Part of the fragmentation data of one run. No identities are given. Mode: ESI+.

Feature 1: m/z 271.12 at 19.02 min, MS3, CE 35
DOMINANT: [253.0260]
INTERMEDIATE: [235.0929 / 224.9129 / 223.1392 / 193.1250 / 187.0432 / 156.9758 / 151.0844 / 126.9751 / 81.0595]

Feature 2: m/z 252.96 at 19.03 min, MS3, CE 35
DOMINANT: [235.1301 / 224.8623 / 222.8925 / 207.2372 / 197.0688 / 193.1826 / 189.2363 / 181.2158 / 176.9523 / 137.2915]

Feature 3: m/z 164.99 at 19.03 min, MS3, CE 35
DOMINANT: [146.9049]
INTERMEDIATE: [123.0349 / 119.0290]

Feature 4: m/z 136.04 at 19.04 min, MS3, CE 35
DOMINANT: [119.0036]
MINOR: [90.9724]

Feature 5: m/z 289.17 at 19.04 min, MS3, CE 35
DOMINANT: [271.0835 / 261.1765 / 253.1676]
INTERMEDIATE: [259.0378 / 243.1180 / 241.1747 / 229.0244 / 214.8943 / 195.2167 / 127.0312]

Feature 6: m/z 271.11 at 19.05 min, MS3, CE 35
DOMINANT: [253.1247 / 242.9300 / 241.0809 / 210.9707 / 183.0849 / 110.8805]
INTERMEDIATE: [235.2109 / 225.2084 / 176.9679 / 127.0819]

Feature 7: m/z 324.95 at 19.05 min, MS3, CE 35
DOMINANT: [288.7582 / 162.8119 / 145.0357]

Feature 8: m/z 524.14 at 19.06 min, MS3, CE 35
DOMINANT: [182.0643 / 164.9300]

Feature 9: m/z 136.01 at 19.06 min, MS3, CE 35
DOMINANT: [119.1258]

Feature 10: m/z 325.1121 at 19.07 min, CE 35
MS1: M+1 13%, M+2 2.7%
DOMINANT: [289.0209 / 270.9565]
INTERMEDIATE: [307.0417 / 259.0628 / 252.9783 / 162.8805 / 144.9674]
MINOR: [247.0998 / 216.9196 / 127.0256]

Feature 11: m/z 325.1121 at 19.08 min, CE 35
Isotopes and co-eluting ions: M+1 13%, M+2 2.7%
DOMINANT: [308.1750 / 289.8928 / 271.9602]
INTERMEDIATE: [289.2607 / 280.1196 / 269.1371 / 259.8810 / 254.2034 / 182.0243 / 163.8894]

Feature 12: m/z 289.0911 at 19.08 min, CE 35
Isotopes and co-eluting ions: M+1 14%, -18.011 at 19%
DOMINANT: [271.0449 / 253.0413 / 126.8999]
INTERMEDIATE: [261.1709 / 243.0934 / 235.0162 / 223.0370 / 216.9154 / 180.9827 / 144.8940]

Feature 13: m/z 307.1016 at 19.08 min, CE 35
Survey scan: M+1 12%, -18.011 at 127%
DOMINANT: [289.0433 / 271.0970]
INTERMEDIATE: [261.0020 / 253.1303 / 243.0191 / 241.0453 / 229.1338 / 199.0080 / 162.9549 / 144.9664]

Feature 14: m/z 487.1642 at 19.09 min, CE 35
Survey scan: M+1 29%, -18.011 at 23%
DOMINANT: [325.1103]
INTERMEDIATE: [450.6873 / 336.8384 / 307.0558 / 306.0808 / 288.8855 / 270.9205]
MINOR: [469.3097 / 390.4392 / 383.7480]

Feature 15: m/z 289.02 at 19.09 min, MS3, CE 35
DOMINANT: [271.1155 / 252.9630 / 229.0398 / 126.9711]
INTERMEDIATE: [261.0168 / 225.1372 / 223.2405 / 210.9289 / 154.9863 / 144.9713]

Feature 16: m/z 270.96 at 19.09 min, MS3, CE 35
DOMINANT: [253.0468 / 241.0768 / 235.0791 / 165.0559 / 144.8771 / 127.0226]
INTERMEDIATE: [211.0409 / 193.1503 / 176.9313 / 98.8370]

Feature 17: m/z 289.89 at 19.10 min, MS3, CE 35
DOMINANT: [272.0626 / 203.9993 / 146.0073]
INTERMEDIATE: [128.2662]

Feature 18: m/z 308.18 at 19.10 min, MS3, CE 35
DOMINANT: [290.2290 / 262.1127 / 260.1894 / 219.9764 / 214.2342 / 201.9767]
INTERMEDIATE: [278.2875 / 264.1106 / 242.2413 / 184.0575]

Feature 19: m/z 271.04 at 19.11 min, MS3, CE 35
DOMINANT: [252.9951 / 243.1812 / 235.0719 / 229.2448 / 225.1588 / 210.9756 / 206.9371]
INTERMEDIATE: [169.0305 / 127.1280 / 84.9087]

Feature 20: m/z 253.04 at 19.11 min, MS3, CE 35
DOMINANT: [234.9855 / 223.0113]
INTERMEDIATE: [178.9447 / 162.9264 / 151.0446 / 147.0698 / 126.8127 / 123.1660 / 83.0379 / 80.8631]

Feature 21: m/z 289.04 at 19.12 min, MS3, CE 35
DOMINANT: [271.0791 / 261.0354 / 252.9820]
INTERMEDIATE: [243.0099 / 241.2555 / 234.7873 / 224.9617 / 211.1786 / 144.9938 / 127.0412]

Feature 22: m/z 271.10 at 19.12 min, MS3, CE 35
DOMINANT: [253.0007 / 243.2115 / 225.0450 / 223.4161 / 211.0108 / 172.7832]
INTERMEDIATE: [207.0651 / 176.9429 / 108.9054 / 80.9432]

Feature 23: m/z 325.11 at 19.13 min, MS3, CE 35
DOMINANT: [288.8252]

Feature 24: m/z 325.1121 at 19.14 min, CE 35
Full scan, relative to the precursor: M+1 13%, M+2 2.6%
DOMINANT: [289.0438 / 271.0740]
INTERMEDIATE: [307.0652 / 258.8822 / 252.9786 / 162.8867 / 144.9144 / 126.9513]
MINOR: [257.9797 / 247.0929]

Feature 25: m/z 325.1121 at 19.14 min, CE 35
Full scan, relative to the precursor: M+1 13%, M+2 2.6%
DOMINANT: [308.2484 / 290.0576 / 272.0793 / 269.2308]
INTERMEDIATE: [298.1522 / 280.1220 / 268.1344 / 260.1164 / 182.0137 / 163.9484]

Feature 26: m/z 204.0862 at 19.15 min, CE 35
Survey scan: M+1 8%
DOMINANT: [186.0258 / 167.9896 / 125.9405 / 113.9146]
INTERMEDIATE: [155.9463 / 149.9617 / 143.9399 / 137.9814 / 95.8680]
MINOR: [145.0167]

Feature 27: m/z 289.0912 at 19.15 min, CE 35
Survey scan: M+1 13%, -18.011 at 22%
DOMINANT: [271.1086 / 253.0189 / 126.9380]
INTERMEDIATE: [242.9413 / 241.1622 / 235.0357 / 223.0497 / 208.0601 / 144.9089 / 108.8452]

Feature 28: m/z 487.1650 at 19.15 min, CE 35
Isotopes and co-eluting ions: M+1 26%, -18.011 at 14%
DOMINANT: [469.2027 / 325.1358]
INTERMEDIATE: [478.1322 / 468.2370 / 451.0458 / 306.1001 / 288.9880 / 288.1243 / 271.1187 / 182.0477]

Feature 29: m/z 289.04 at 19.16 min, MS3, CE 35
DOMINANT: [271.0121 / 253.0360 / 127.0236]
INTERMEDIATE: [240.9253 / 222.7944 / 203.0034 / 193.0558 / 162.9470 / 144.7933]
MINOR: [180.9935]

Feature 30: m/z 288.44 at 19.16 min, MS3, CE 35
DOMINANT: [253.2711 / 245.0260 / 243.4255 / 241.0897 / 235.1301 / 210.9879 / 128.9065]
INTERMEDIATE: [168.1577]

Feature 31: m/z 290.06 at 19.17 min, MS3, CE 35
DOMINANT: [272.2297 / 253.9799 / 244.1926 / 211.9605 / 200.0432 / 136.0145 / 127.5831]
INTERMEDIATE: [194.2518 / 146.2878 / 126.2568]

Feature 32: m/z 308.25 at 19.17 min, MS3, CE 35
DOMINANT: [290.2105 / 260.1262 / 163.9252]
INTERMEDIATE: [273.0168 / 262.1483 / 246.1926 / 244.2074 / 214.0713 / 202.2700 / 96.9197]

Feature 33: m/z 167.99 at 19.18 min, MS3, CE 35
DOMINANT: [150.1312 / 137.9438 / 125.8987 / 109.9172]
INTERMEDIATE: [149.4337 / 126.9590 / 122.1349 / 109.2655 / 97.8166]
MINOR: [140.0497]

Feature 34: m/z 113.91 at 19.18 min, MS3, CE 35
DOMINANT: [95.9105]
MINOR: [72.1153]

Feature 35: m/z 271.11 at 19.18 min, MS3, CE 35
DOMINANT: [253.1231 / 243.1457 / 235.1732 / 223.0976 / 216.9479 / 206.9484 / 127.0018 / 98.7997]
INTERMEDIATE: [209.4253 / 193.1802]

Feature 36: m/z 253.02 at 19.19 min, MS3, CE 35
DOMINANT: [235.1453 / 207.1543 / 193.2871 / 165.0254 / 126.9711]
INTERMEDIATE: [224.9501 / 223.1275 / 183.0321 / 145.0057 / 109.0680]

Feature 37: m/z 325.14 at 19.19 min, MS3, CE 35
DOMINANT: [307.2493 / 289.0843 / 279.2373 / 270.9962 / 252.9151 / 225.1832 / 145.2759 / 127.0023]
INTERMEDIATE: [207.1407]

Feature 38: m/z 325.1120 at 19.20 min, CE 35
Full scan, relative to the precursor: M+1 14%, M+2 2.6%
DOMINANT: [288.8181]
INTERMEDIATE: [307.1274 / 270.9473 / 258.7407 / 253.0274 / 162.8296 / 144.8423]
MINOR: [246.9593 / 216.8577 / 127.0064]

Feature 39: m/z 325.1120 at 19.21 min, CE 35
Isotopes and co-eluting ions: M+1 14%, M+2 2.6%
DOMINANT: [308.1506 / 289.9119 / 271.9676 / 269.2744]
INTERMEDIATE: [289.2812 / 280.1009 / 259.7807 / 254.0184 / 163.9272 / 162.9006]

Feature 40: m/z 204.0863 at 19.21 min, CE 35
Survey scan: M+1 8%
DOMINANT: [185.9747 / 167.9764 / 125.9994 / 113.9868]
INTERMEDIATE: [156.0620 / 150.0120 / 143.9727 / 137.9286 / 95.9498]
MINOR: [145.0091]

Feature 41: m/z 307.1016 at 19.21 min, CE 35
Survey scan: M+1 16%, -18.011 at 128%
DOMINANT: [288.9288 / 271.1000]
INTERMEDIATE: [278.9501 / 261.1229 / 243.0420 / 241.0137 / 229.0407 / 199.0361 / 162.9389 / 144.9769]

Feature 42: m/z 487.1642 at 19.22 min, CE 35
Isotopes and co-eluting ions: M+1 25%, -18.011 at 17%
DOMINANT: [324.9019]
INTERMEDIATE: [469.2694 / 468.2816 / 307.1971 / 306.3248 / 289.0972 / 271.1833 / 182.1447]
MINOR: [342.6808 / 252.9490]

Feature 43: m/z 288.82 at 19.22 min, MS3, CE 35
DOMINANT: [271.0576 / 253.0061 / 223.1131]
INTERMEDIATE: [242.9634 / 241.1133 / 225.2774 / 210.9463 / 170.9904 / 145.2897 / 126.7886]

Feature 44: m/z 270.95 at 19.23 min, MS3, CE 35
DOMINANT: [252.9738 / 241.1313 / 235.0620 / 127.0232]
INTERMEDIATE: [225.1413 / 205.3347 / 193.1204 / 181.0928 / 177.2588 / 144.9509]

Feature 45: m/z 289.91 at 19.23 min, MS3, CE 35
DOMINANT: [272.1894 / 254.0629 / 244.1915 / 242.3083 / 194.0123 / 158.1793]
INTERMEDIATE: [259.9681 / 204.1544 / 182.2979 / 175.7485]

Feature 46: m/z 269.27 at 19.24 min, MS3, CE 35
DOMINANT: [213.1574 / 211.9569]
INTERMEDIATE: [185.1704]

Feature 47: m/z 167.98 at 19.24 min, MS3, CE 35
DOMINANT: [150.0402 / 125.9899 / 109.9379]
INTERMEDIATE: [137.9430 / 127.0567]
MINOR: [124.0994 / 122.2108 / 108.0267]

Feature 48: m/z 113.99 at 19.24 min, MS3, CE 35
DOMINANT: [95.9563]

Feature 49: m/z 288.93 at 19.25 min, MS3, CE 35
DOMINANT: [271.0723 / 253.0327 / 243.0281]
INTERMEDIATE: [261.1474 / 228.9979 / 211.0769 / 206.8552 / 182.9991 / 169.0751 / 144.9915]

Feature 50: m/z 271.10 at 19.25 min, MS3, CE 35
DOMINANT: [253.0892 / 243.1541 / 241.1093 / 210.8844 / 183.1091 / 181.0321 / 145.0509]
INTERMEDIATE: [235.2253 / 227.2393 / 173.0850]

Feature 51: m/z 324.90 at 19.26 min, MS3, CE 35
DOMINANT: [289.2059 / 288.3760 / 169.1966]

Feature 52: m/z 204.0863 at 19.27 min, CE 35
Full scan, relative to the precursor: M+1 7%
DOMINANT: [186.0052 / 167.9160 / 137.9896 / 125.8871 / 113.9235]
INTERMEDIATE: [156.0101 / 149.9793 / 144.0257 / 95.9551]
MINOR: [145.0354]

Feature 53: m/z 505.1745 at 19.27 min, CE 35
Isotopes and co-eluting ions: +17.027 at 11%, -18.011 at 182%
DOMINANT: [487.2243 / 486.3844]
INTERMEDIATE: [469.1500 / 468.2533 / 358.2117 / 343.2740 / 325.1546 / 324.2716 / 306.3265 / 276.1812]

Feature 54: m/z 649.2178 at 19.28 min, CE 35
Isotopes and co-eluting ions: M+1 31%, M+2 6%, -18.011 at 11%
DOMINANT: [631.6838 / 630.5497 / 585.8039 / 535.5427 / 487.3520 / 486.4494 / 468.8243 / 438.0176 / 324.9713 / 277.1887]

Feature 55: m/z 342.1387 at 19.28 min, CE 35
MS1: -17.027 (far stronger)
DOMINANT: [326.0733 / 325.1215 / 324.3545 / 288.9323]
INTERMEDIATE: [307.0938 / 289.8890 / 271.0097 / 259.0110 / 252.9555 / 198.9680]

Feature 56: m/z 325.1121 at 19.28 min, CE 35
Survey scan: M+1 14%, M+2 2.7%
DOMINANT: [309.0436 / 290.9579 / 273.0228]
INTERMEDIATE: [290.2091 / 288.8467 / 280.7383 / 260.8245 / 254.9745 / 164.8205 / 162.8939]

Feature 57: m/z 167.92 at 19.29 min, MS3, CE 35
DOMINANT: [150.0275 / 126.0035 / 109.9351]
INTERMEDIATE: [137.9463 / 126.9806 / 122.0519]
MINOR: [140.0531 / 107.9694 / 97.9047]

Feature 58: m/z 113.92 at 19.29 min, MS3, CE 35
DOMINANT: [95.9508]

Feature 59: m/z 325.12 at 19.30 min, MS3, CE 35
DOMINANT: [307.1289 / 289.1637 / 277.2516 / 271.1255 / 252.9747 / 208.9462]
INTERMEDIATE: [297.1400 / 279.1876 / 243.1954 / 193.1550]

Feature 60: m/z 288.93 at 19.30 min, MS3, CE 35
DOMINANT: [278.7708 / 271.0004 / 253.0573 / 181.0806]
INTERMEDIATE: [261.0289 / 243.0526 / 228.8784 / 162.9809 / 138.8384 / 122.9588]

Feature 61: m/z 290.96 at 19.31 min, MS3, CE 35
DOMINANT: [273.0639]
INTERMEDIATE: [263.2424 / 223.7349 / 221.0828 / 164.8490]

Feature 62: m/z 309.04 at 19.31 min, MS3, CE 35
DOMINANT: [291.0827 / 281.1390 / 273.2973 / 267.0750 / 263.0828 / 261.1407 / 250.1305 / 229.0720 / 144.9734]
INTERMEDIATE: [260.4775]

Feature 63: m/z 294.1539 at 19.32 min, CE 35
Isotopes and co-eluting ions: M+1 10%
DOMINANT: [276.2084]

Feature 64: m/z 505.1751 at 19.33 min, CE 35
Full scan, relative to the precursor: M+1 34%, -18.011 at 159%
DOMINANT: [488.0507 / 487.1907 / 486.2166 / 325.0620]
INTERMEDIATE: [422.1380 / 407.1535 / 343.2274 / 306.2924 / 277.1173 / 259.9404]

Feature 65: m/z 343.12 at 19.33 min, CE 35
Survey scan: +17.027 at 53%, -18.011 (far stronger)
DOMINANT: [326.1023 / 325.1124 / 288.9133 / 258.9783]
INTERMEDIATE: [324.2554 / 306.9618 / 289.8593 / 271.0546 / 253.0424 / 199.0560]

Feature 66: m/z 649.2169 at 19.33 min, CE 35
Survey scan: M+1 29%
DOMINANT: [631.2059 / 613.5114 / 588.1504 / 324.9292]
INTERMEDIATE: [636.5543 / 630.3309 / 585.4346 / 531.4988 / 487.2225 / 468.2906]

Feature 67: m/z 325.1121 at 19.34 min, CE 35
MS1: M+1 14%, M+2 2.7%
DOMINANT: [309.1476 / 299.2020 / 290.8901 / 288.9865 / 273.0055]
INTERMEDIATE: [317.7404 / 281.2552 / 260.9207 / 251.0367 / 214.8900]

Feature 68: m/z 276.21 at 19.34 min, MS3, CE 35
DOMINANT: [258.2025 / 248.1198 / 230.1831]
INTERMEDIATE: [131.9720]
MINOR: [210.0063]

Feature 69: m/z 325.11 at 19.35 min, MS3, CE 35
DOMINANT: [307.1508 / 297.2684 / 288.9886 / 279.2005 / 277.0944 / 271.1013 / 252.9841 / 209.1581 / 180.9768]
INTERMEDIATE: [259.0812]

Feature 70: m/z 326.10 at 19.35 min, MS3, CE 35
DOMINANT: [288.5916 / 178.2195]

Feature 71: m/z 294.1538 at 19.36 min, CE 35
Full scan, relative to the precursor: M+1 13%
DOMINANT: [276.1162]

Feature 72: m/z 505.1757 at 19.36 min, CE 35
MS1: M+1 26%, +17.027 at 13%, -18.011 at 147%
DOMINANT: [487.3288 / 486.2785]
INTERMEDIATE: [496.2173 / 475.3234 / 401.3321 / 392.3418 / 325.1996 / 324.2031 / 322.9796 / 306.1798]

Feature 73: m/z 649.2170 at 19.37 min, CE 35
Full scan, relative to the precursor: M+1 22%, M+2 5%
DOMINANT: [631.2646 / 630.2468 / 613.6231 / 607.4905 / 325.0776]
INTERMEDIATE: [612.4316 / 486.5422 / 469.1019 / 451.1459 / 307.2216]

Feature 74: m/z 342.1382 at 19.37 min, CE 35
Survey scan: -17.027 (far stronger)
DOMINANT: [325.9373 / 325.1732 / 324.3159 / 288.9655 / 259.0506]
INTERMEDIATE: [307.1487 / 289.9757 / 271.0598 / 253.0299 / 198.9730]

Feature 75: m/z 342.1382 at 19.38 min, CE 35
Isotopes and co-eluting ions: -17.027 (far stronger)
DOMINANT: [325.0978 / 324.3282 / 289.0358]
INTERMEDIATE: [307.0522 / 288.2951 / 276.1573 / 271.0389 / 258.7424 / 253.1486 / 162.9038]

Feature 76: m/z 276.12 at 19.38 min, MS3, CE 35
DOMINANT: [258.2144 / 248.0479]
INTERMEDIATE: [230.1141 / 131.9690]
MINOR: [220.1411 / 143.9760]

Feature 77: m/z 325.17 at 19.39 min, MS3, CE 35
DOMINANT: [307.0601 / 297.3324 / 288.9780 / 277.1763 / 270.8356 / 259.0562]
INTERMEDIATE: [295.2274 / 283.1929 / 211.1368 / 205.0355]

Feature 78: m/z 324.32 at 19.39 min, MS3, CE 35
DOMINANT: [307.2800 / 306.0204 / 288.2957 / 276.1328]
INTERMEDIATE: [289.2648 / 264.2294 / 261.0995 / 234.0514 / 208.1142 / 194.0946]

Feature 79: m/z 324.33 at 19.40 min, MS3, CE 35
DOMINANT: [306.1938 / 276.2617]
INTERMEDIATE: [296.3167 / 252.0328 / 241.8159 / 226.5179 / 212.1447 / 208.1412 / 162.1277 / 117.0042]

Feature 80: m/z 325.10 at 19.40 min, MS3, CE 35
DOMINANT: [288.7346 / 246.9301 / 217.0334]
INTERMEDIATE: [271.0148 / 163.0428 / 132.9498]

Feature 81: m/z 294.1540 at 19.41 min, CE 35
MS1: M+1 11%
DOMINANT: [276.1140]

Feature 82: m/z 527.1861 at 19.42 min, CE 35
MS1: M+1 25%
DOMINANT: [509.2432]
INTERMEDIATE: [491.2885 / 473.2636 / 365.2702 / 347.1470]
MINOR: [379.2750 / 329.2646]

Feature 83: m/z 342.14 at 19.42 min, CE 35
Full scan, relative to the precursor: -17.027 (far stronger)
DOMINANT: [325.0004 / 324.1841 / 288.9247]
INTERMEDIATE: [306.2972 / 271.2773 / 258.8439]
MINOR: [276.1889 / 254.1838 / 253.2558 / 145.1362]

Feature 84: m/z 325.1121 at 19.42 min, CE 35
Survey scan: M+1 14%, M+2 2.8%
DOMINANT: [309.1570 / 290.8967]
INTERMEDIATE: [298.8599 / 272.9688 / 269.3231 / 267.2512 / 251.2437 / 219.1624 / 207.1117 / 163.0395]

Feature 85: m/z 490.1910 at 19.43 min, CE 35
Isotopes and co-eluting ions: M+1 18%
DOMINANT: [472.2940]
INTERMEDIATE: [310.1621]
MINOR: [454.2241 / 166.0403]

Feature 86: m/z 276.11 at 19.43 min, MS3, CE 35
DOMINANT: [258.1884 / 248.0562 / 230.2442]
INTERMEDIATE: [132.0425]
MINOR: [144.0394]

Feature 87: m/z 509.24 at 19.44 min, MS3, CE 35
DOMINANT: [491.2534 / 347.2189 / 329.2588]
INTERMEDIATE: [473.2257 / 371.1328]
MINOR: [436.2852 / 407.5091 / 389.2203 / 245.2583]

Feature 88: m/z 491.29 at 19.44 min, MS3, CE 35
DOMINANT: [473.3276 / 329.2686]
INTERMEDIATE: [455.1370 / 443.1934 / 431.3251 / 413.3066 / 389.5520 / 371.1095 / 311.0270 / 269.1696]

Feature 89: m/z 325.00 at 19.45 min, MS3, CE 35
DOMINANT: [288.8399 / 270.6714]
INTERMEDIATE: [307.3428 / 287.2822 / 271.2955 / 258.7848 / 258.1082 / 247.1118 / 232.8465 / 217.0659]

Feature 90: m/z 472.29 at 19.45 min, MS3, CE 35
DOMINANT: [310.1288]
INTERMEDIATE: [454.2503 / 292.1530]
MINOR: [436.2869 / 406.3364 / 282.1631 / 166.0390]

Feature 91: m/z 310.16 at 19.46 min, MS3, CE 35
DOMINANT: [292.1520 / 264.2137]
INTERMEDIATE: [282.0604 / 177.9850 / 166.0871 / 132.0158]
MINOR: [120.0292]

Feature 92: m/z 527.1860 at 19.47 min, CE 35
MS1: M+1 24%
DOMINANT: [509.2034]
INTERMEDIATE: [491.3022 / 473.2659 / 365.1725 / 347.1420]
MINOR: [379.2562 / 329.2406 / 292.0709]

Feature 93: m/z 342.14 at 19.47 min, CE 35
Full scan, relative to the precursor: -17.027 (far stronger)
DOMINANT: [325.0323 / 324.2695 / 288.8836]
INTERMEDIATE: [306.1998 / 288.2487 / 276.1975 / 271.1678 / 180.1025 / 163.0024 / 144.8909]

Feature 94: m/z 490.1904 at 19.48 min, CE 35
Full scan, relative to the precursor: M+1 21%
DOMINANT: [472.1712]
INTERMEDIATE: [310.1833]
MINOR: [454.1218 / 328.1166 / 165.9964]

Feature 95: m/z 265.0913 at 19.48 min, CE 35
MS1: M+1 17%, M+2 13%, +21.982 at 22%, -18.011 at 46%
DOMINANT: [246.8984 / 237.1155 / 191.1230]
INTERMEDIATE: [229.0669 / 223.2113 / 218.9712 / 207.0852 / 205.2557 / 201.0364 / 200.0039]

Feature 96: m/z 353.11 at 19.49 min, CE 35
DOMINANT: [335.2247 / 334.1450 / 263.1311]
INTERMEDIATE: [306.3175 / 298.0377 / 292.7706 / 281.1567 / 244.9670 / 242.8578 / 190.1949]

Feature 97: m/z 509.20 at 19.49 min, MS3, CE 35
DOMINANT: [491.3152 / 347.2414 / 329.1562]
INTERMEDIATE: [473.3700]
MINOR: [436.2854 / 407.1998 / 389.2670 / 371.1970 / 280.9773 / 245.1714]

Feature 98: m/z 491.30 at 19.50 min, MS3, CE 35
DOMINANT: [473.2675 / 329.2358]
INTERMEDIATE: [419.4759 / 383.4929 / 371.1562 / 347.2651 / 330.2877 / 318.9823 / 311.2252 / 301.3307]

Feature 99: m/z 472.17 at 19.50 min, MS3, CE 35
DOMINANT: [310.2347]
INTERMEDIATE: [454.2257 / 292.2169]
MINOR: [444.2851 / 166.1341]

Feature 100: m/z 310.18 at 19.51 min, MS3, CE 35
DOMINANT: [292.2324 / 282.1252]
INTERMEDIATE: [264.1617 / 244.1282 / 178.0407 / 166.0880]
MINOR: [274.0280 / 232.3855 / 120.0388]

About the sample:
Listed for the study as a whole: food metagenome, blank sample
Acquired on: LTQ-FT (Thermo Fisher Scientific)
Run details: organism: food metagenome; food: Honey
Project: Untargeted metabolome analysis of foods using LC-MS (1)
